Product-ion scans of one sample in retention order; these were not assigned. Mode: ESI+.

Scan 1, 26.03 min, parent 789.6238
789.623 [9999]
670.464 [2663]
670.965 [1831]
671.467 [538]
265.963 [346]

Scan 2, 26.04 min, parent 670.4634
670.464 [9999]
309.280 [304]
265.964 [197]
226.953 [124]
310.284 [98]

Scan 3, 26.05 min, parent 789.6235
789.624 [9999]
670.465 [1279]
670.966 [705]
671.470 [257]
265.964 [227]
129.988 [203]
304.974 [175]
226.952 [160]

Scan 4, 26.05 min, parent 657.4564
657.457 [9999]
655.458 [243]
283.263 [137]
309.281 [118]

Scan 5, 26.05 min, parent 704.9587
670.465 [9999]
670.967 [8241]
671.468 [3454]
226.952 [1521]
671.970 [1143]
90.977 [906]
362.931 [408]
672.472 [336]

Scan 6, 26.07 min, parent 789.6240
789.624 [9999]
670.463 [485]
670.967 [385]
304.974 [125]
265.963 [111]

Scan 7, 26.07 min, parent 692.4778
692.477 [9999]
657.458 [882]
657.959 [845]
658.458 [261]
309.280 [200]
265.964 [179]

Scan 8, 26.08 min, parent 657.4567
657.457 [9999]
129.988 [211]
265.964 [205]
655.458 [182]

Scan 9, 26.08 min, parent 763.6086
763.608 [9999]
692.972 [387]

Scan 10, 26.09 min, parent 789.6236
789.623 [9999]
670.465 [158]
670.968 [89]
304.977 [78]
265.963 [73]
129.989 [64]

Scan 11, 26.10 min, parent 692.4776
692.477 [9999]
309.280 [299]
657.455 [211]
657.957 [192]
265.964 [87]
658.460 [82]
310.285 [76]

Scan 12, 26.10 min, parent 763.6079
763.607 [9999]
692.981 [407]
265.963 [255]

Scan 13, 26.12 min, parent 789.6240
789.623 [9999]
304.974 [54]

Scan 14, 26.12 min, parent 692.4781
692.477 [9999]
309.280 [316]
310.283 [95]
657.958 [55]

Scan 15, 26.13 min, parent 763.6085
763.608 [9999]
692.980 [917]
693.480 [573]
265.964 [242]

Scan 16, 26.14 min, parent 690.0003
309.280 [9999]
310.285 [2242]
657.456 [724]

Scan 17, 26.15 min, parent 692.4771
692.478 [9999]
309.280 [402]
310.283 [119]

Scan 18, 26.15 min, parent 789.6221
789.623 [9999]
304.974 [65]

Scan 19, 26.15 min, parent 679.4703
679.470 [9999]
677.475 [767]
283.264 [217]

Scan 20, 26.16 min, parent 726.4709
692.478 [9999]
692.980 [7529]
693.481 [3679]
693.981 [1028]

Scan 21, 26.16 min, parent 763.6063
763.607 [9999]
692.978 [2029]
693.482 [1431]
265.964 [488]
693.980 [424]
226.953 [421]

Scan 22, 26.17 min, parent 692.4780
692.478 [9999]
309.280 [467]
310.284 [121]

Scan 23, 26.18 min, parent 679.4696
679.471 [9999]
677.476 [249]
309.280 [210]
283.264 [172]

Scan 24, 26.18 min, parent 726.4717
692.479 [9999]
692.980 [7411]
693.482 [3235]
693.982 [1249]
694.483 [300]

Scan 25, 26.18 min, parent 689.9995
309.280 [9999]
310.284 [2585]
226.952 [586]

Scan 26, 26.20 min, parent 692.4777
692.478 [9999]
309.280 [426]
310.284 [128]

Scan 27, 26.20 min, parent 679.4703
679.470 [9999]
677.479 [167]
283.265 [128]
270.979 [117]

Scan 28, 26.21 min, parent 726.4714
692.478 [9999]
692.980 [7255]
693.482 [2927]
693.983 [837]
694.483 [341]

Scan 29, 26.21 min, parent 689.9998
309.280 [9999]
310.283 [2355]
226.952 [961]
83.086 [670]
689.999 [668]
687.457 [616]

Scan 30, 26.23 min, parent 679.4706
679.470 [9999]
677.479 [213]
283.266 [147]
309.280 [139]

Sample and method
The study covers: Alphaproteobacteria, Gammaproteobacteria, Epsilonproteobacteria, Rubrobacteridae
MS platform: maXis
Preparation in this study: Cultures (100 mL, mostly ASW/HD 1:10) grown 3-5 days; biomass extracted with acetone, reconstituted in acetonitrile; UPLC C18 column, positive ESI, Bruker maXis HD QToF, data-dependent MS/MS.
Sample: extract: acetone extract of biomass; method: C18 reversed phase, positive ESI, maXis QToF; material: bacterial cells
Data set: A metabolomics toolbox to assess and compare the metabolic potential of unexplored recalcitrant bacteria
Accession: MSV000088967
